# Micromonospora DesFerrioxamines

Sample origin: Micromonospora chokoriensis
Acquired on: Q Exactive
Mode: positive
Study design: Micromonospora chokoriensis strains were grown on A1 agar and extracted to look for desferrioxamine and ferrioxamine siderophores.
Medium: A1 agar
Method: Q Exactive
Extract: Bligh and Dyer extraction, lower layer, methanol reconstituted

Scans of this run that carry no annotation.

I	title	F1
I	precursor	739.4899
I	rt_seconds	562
{739.4893, 100}|{539.3740, 10}|{621.3792, 5}|
{554.3113, 5}|{425.1973, 4}|{723.3855, 3}|
{636.3184, 3}|{593.3846, 3}|{522.3477, 2}|
{722.4642, 2}|{540.3790, 2}|{455.2195, 1}|
{525.2972, 1}|{443.2086, 1}|{472.2224, 1}|
{639.3903, 1}|{622.3812, 1}|{721.4772, 1}|
{457.2858, 1}|{440.1358, 1}|{540.2345, 1}|
{437.2094, 1}
END

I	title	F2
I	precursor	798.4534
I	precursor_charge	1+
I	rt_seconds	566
{798.4537, 100}|{614.2714, 20}|{471.1777, 19}|
{414.1566, 12}|{598.3358, 10}|{89.0597, 7}|
{201.1240, 5}|{314.0570, 5}|{572.2612, 5}|
{554.2532, 4}|{454.1504, 4}|{625.5823, 4}|
{680.3467, 3}|{499.2462, 3}|{257.7823, 3}|
{175.1490, 3}|{255.3226, 3}|{213.2599, 3}|
{156.1733, 3}|{101.1008, 3}|{85.9240, 3}|
{84.9556, 2}
END

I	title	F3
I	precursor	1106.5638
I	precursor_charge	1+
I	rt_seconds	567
{890.4805, 100}|{872.4698, 44}|{794.4592, 42}|
{782.4592, 38}|{860.4697, 17}|{891.4836, 16}|
{824.4689, 16}|{908.4915, 14}|{806.4610, 13}|
{664.3485, 12}|{582.3437, 8}|{848.4717, 8}|
{873.4733, 7}|{795.4603, 5}|{682.3606, 5}|
{807.4595, 4}|{783.4612, 4}|{765.4323, 4}
END

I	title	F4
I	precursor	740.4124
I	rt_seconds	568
{539.3748, 100}|{621.3796, 57}|{425.1975, 53}|
{540.3787, 52}|{622.3826, 49}|{740.4157, 34}|
{522.3484, 33}|{593.3846, 31}|{722.4683, 23}|
{525.2972, 23}|{443.2081, 22}|{594.3876, 22}|
{723.4693, 17}|{523.3516, 16}|{426.2013, 14}|
{457.2856, 12}|{639.3931, 11}|{721.4803, 10}|
{526.2994, 10}|{554.3118, 10}|{636.3183, 9}|
{508.2712, 8}
END

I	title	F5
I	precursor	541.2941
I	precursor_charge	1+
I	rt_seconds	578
{283.1511, 100}|{207.0988, 97}|{177.0882, 76}|
{195.0987, 41}|{239.1244, 24}|{541.2979, 21}|
{165.0884, 20}|{235.1190, 20}|{269.1357, 20}|
{201.1232, 12}|{284.1553, 7}|{350.2658, 6}|
{217.0970, 6}|{163.0723, 5}|{130.0863, 5}|
{89.0597, 4}|{84.0807, 4}|{227.1248, 4}|
{253.1406, 4}|{482.3089, 4}|{452.2985, 3}|
{518.0432, 3}
END

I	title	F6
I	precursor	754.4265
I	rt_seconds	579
{754.4292, 100}|{553.3900, 68}|{635.3950, 47}|
{425.1975, 44}|{554.3936, 35}|{636.3988, 30}|
{607.4005, 28}|{568.3273, 22}|{536.3635, 21}|
{525.2974, 21}|{608.4047, 18}|{443.2086, 17}|
{737.4077, 16}|{737.4770, 15}|{736.4836, 14}|
{650.3329, 14}|{426.2009, 13}|{537.3682, 12}|
{653.4081, 11}|{471.2993, 9}|{437.2695, 8}|
{554.3131, 8}
END

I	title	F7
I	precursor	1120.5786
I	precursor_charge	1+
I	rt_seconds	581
{904.4958, 100}|{886.4856, 46}|{808.4750, 46}|
{796.4756, 37}|{874.4869, 23}|{838.4842, 22}|
{905.5004, 21}|{820.4760, 13}|{922.5062, 12}|
{678.3636, 10}|{596.3613, 7}|{887.4891, 4}|
{650.3690, 4}|{862.4902, 4}|{809.4769, 3}
END

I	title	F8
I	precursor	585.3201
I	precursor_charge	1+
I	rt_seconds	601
{195.0989, 100}|{165.0884, 65}|{207.0989, 34}|
{283.1512, 33}|{177.0883, 33}|{269.1357, 8}|
{271.1512, 5}|{241.1407, 4}|{253.1408, 4}|
{196.1027, 3}|{239.1251, 3}
END

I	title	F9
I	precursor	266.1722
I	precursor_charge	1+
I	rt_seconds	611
{266.1727, 100}|{225.0428, 14}|{225.1595, 11}|
{225.1237, 9}|{225.1050, 7}|{227.0223, 3}|
{226.0423, 3}|{142.9765, 2}|{225.0762, 2}|
{225.0604, 2}|{224.1647, 2}|{225.0893, 2}|
{257.1016, 2}|{235.9454, 2}|{113.8710, 1}|
{214.8729, 1}|{147.0599, 1}|{109.1013, 1}|
{135.1177, 1}
END

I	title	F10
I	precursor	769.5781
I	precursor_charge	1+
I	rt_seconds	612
{201.1233, 100}|{319.2336, 61}|{451.3534, 41}|
{401.2396, 40}|{84.0808, 11}|{769.5799, 11}|
{183.1129, 8}|{452.3575, 6}|{320.2372, 4}|
{202.1267, 4}|{165.1022, 3}|{283.1286, 3}|
{569.4623, 3}|{102.0914, 3}|{402.2416, 3}
END

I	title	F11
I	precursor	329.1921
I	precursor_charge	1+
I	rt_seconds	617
{329.1929, 100}|{223.1301, 50}|{193.1197, 41}|
{221.1145, 23}|{191.1039, 22}|{253.1406, 5}|
{177.0884, 3}|{224.1344, 2}|{285.1671, 2}|
{315.1773, 2}|{84.0808, 2}|{194.1235, 2}
END

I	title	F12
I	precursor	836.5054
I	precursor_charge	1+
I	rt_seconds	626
{836.5064, 100}|{636.3918, 18}|{718.3932, 16}|
{369.0512, 7}|{454.1507, 7}|{84.0807, 6}|
{628.0040, 6}|{268.7202, 6}|{401.7910, 5}|
{567.9578, 5}|{237.0329, 5}|{337.8041, 5}|
{180.9925, 5}|{313.8218, 5}|{248.7430, 5}|
{159.0481, 5}|{173.0602, 5}|{340.3979, 5}|
{263.2963, 5}|{72.8764, 4}|{131.1031, 4}|
{118.9801, 4}
END

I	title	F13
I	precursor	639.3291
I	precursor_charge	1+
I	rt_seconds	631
{337.1588, 100}|{325.1590, 66}|{293.1331, 45}|
{338.1626, 7}|{326.1628, 5}|{639.3281, 4}
END

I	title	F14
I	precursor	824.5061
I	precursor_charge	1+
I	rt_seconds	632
{824.5068, 100}|{624.3900, 15}|{454.1516, 10}|
{706.3937, 10}|{554.2487, 4}|{443.2081, 3}|
{542.3008, 3}|{89.9700, 3}|{591.9442, 3}|
{607.3659, 3}|{113.8683, 3}|{569.4161, 3}|
{625.3911, 2}|{84.0809, 2}|{432.2912, 2}|
{192.7796, 2}|{72.8755, 2}|{64.9133, 2}
END

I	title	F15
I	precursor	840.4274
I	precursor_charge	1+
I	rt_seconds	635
{540.2983, 100}|{840.4283, 99}|{622.3014, 98}|
{454.1509, 50}|{472.1626, 45}|{437.1508, 33}|
{740.4106, 28}|{458.2089, 26}|{554.1685, 25}|
{438.1329, 24}|{523.2699, 13}|{424.1554, 12}|
{623.3079, 12}|{255.0421, 12}|{594.3065, 11}|
{706.0222, 11}|{423.1936, 10}|{201.1237, 10}|
{313.0853, 10}|{425.2105, 10}|{337.1331, 10}|
{113.8661, 9}
END

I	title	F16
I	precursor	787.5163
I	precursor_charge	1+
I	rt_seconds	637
{201.1234, 100}|{369.2742, 54}|{419.2502, 39}|
{401.2397, 37}|{219.1339, 27}|{301.1398, 6}|
{183.1128, 5}|{165.1021, 5}|{202.1271, 4}|
{84.0807, 4}|{370.2782, 4}|{184.0737, 4}|
{283.1296, 4}|{420.2537, 3}|{402.2439, 3}
END

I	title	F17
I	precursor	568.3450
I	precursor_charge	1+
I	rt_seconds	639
{568.3453, 100}|{424.2310, 37}|{454.2419, 7}|
{125.0962, 7}|{201.1237, 5}|{348.2510, 3}|
{425.2349, 3}|{436.3046, 2}|{401.2403, 2}|
{455.4720, 1}
END

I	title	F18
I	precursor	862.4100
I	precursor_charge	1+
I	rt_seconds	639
{862.4068, 100}|{201.1236, 22}|{762.3950, 13}|
{455.4870, 13}|{477.1399, 10}|{809.7910, 9}|
{681.6130, 9}|{474.5038, 8}|{236.1211, 7}|
{200.0585, 7}|{311.7893, 7}|{530.2868, 7}|
{320.1937, 7}|{289.2682, 7}|{474.3222, 7}|
{408.4709, 7}|{83.9289, 6}|{209.7746, 6}|
{217.1336, 6}|{114.8632, 6}|{60.9267, 4}
END

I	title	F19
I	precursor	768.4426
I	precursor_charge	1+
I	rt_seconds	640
{768.4435, 100}|{201.1236, 19}|{568.3288, 9}|
{650.3334, 8}|{674.6021, 6}|{474.6655, 5}|
{172.0263, 5}|{270.7575, 5}|{113.8668, 5}|
{349.1681, 5}|{192.9100, 5}|{68.0106, 5}|
{324.2725, 5}|{89.0597, 5}|{308.1427, 4}
END

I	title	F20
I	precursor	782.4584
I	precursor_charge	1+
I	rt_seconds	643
{782.4597, 100}|{582.3435, 16}|{664.3480, 13}|
{201.1238, 7}|{184.0740, 6}|{455.4818, 5}|
{319.2330, 4}|{589.2908, 4}|{482.2634, 3}|
{344.0945, 3}|{113.8688, 3}|{549.1928, 3}|
{89.0597, 3}|{72.9810, 3}|{81.8739, 3}
END

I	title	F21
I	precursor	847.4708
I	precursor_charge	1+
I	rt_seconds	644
{847.4724, 100}|{747.4565, 27}|{113.8650, 4}|
{89.9674, 4}|{702.9377, 4}|{455.4676, 4}|
{675.9835, 3}|{380.9908, 3}|{96.1123, 3}|
{129.9705, 3}|{88.9607, 3}|{92.1209, 3}|
{67.9336, 3}|{132.0789, 3}
END

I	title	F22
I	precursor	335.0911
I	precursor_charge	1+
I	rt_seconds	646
{335.0910, 100}|{279.0651, 2}|{317.2113, 1}
END

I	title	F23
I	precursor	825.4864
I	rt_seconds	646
{825.4940, 100}|{607.3640, 83}|{443.2084, 71}|
{525.3592, 46}|{579.3694, 38}|{425.1975, 34}|
{725.4744, 26}|{807.4806, 24}|{508.3321, 19}|
{625.3740, 16}|{608.3677, 14}|{525.2134, 12}|
{708.4506, 7}|{624.3928, 7}|{454.1513, 5}|
{443.2703, 5}|{526.3625, 5}|{580.3716, 5}|
{808.4816, 5}|{84.0807, 4}|{726.4781, 4}|
{426.1823, 4}
END

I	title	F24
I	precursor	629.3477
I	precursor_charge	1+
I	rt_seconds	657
{239.1250, 100}|{163.0726, 77}|{207.0989, 47}|
{177.0883, 41}|{283.1512, 32}|{209.1145, 9}|
{315.1774, 6}|{269.1357, 5}|{240.1300, 4}|
{285.1669, 4}|{164.0760, 3}
END

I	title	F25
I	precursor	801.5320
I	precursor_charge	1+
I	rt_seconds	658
{201.1233, 100}|{383.2899, 50}|{419.2502, 42}|
{401.2395, 37}|{219.1339, 25}|{301.1390, 8}|
{183.1128, 6}|{384.2931, 6}|{84.0808, 6}|
{202.1265, 4}|{165.1021, 4}|{283.1288, 4}|
{402.2433, 3}|{420.2533, 3}
END

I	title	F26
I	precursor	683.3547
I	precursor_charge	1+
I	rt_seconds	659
{683.3555, 100}|{337.1588, 25}|{651.3300, 19}|
{413.2126, 14}|{369.1852, 12}|{293.1331, 7}|
{261.1075, 5}|{359.0286, 3}|{381.1852, 3}|
{569.4037, 3}|{652.3315, 2}|{325.1592, 2}|
{305.1337, 1}|{177.0885, 1}|{239.1251, 1}|
{207.0995, 1}|{383.2000, 1}|{455.4930, 1}|
{89.9718, 1}|{72.8763, 1}|{444.9526, 1}|
{463.2265, 1}
END

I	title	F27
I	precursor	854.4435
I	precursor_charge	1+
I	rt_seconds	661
{636.3177, 100}|{554.3121, 77}|{854.4454, 74}|
{472.1615, 49}|{454.1509, 37}|{437.1491, 30}|
{554.1674, 22}|{754.4284, 21}|{537.2836, 18}|
{608.3226, 17}|{637.3192, 16}|{424.1534, 16}|
{313.0842, 14}|{207.0994, 14}|{283.1518, 13}|
{455.2217, 13}|{255.0426, 11}|{555.3156, 11}|
{438.1326, 11}|{472.2248, 9}|{257.0584, 9}|
{177.0885, 9}
END

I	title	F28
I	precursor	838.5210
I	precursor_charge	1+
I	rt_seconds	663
{838.5217, 100}|{638.4047, 19}|{621.3792, 18}|
{443.2077, 18}|{454.1501, 13}|{821.5001, 11}|
{539.3762, 11}|{720.4094, 5}|{425.1976, 5}|
{554.2493, 5}|{113.8689, 5}|{739.4879, 4}|
{593.3820, 4}|{554.8464, 4}|{420.3109, 4}|
{467.9327, 3}|{455.4582, 3}|{194.2258, 3}|
{539.3140, 3}|{479.9354, 3}|{89.9705, 3}|
{149.9186, 3}
END

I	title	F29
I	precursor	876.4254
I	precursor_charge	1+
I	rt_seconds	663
{876.4260, 100}|{776.4105, 24}|{477.1416, 12}|
{777.4119, 7}|{295.0357, 7}|{676.3108, 3}|
{297.0509, 3}|{459.1299, 3}|{379.0572, 3}|
{784.7443, 3}|{783.7341, 2}|{689.9626, 2}|
{276.7031, 2}|{455.4619, 2}|{527.2456, 2}|
{667.3405, 2}|{489.1398, 2}|{574.0152, 2}|
{305.2020, 2}|{348.8793, 2}|{573.5389, 2}|
{568.1885, 2}
END

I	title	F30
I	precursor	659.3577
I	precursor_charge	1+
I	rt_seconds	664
{207.0988, 100}|{177.0883, 95}|{283.1512, 81}|
{239.1250, 40}|{163.0726, 38}|{269.1355, 26}|
{253.1407, 16}|{237.1092, 6}|{285.1665, 6}|
{284.1551, 5}|{329.1927, 5}|{209.1143, 5}|
{315.1774, 4}|{301.1624, 4}|{208.1026, 4}|
{178.0920, 4}|{223.1304, 3}|{193.0833, 3}
END
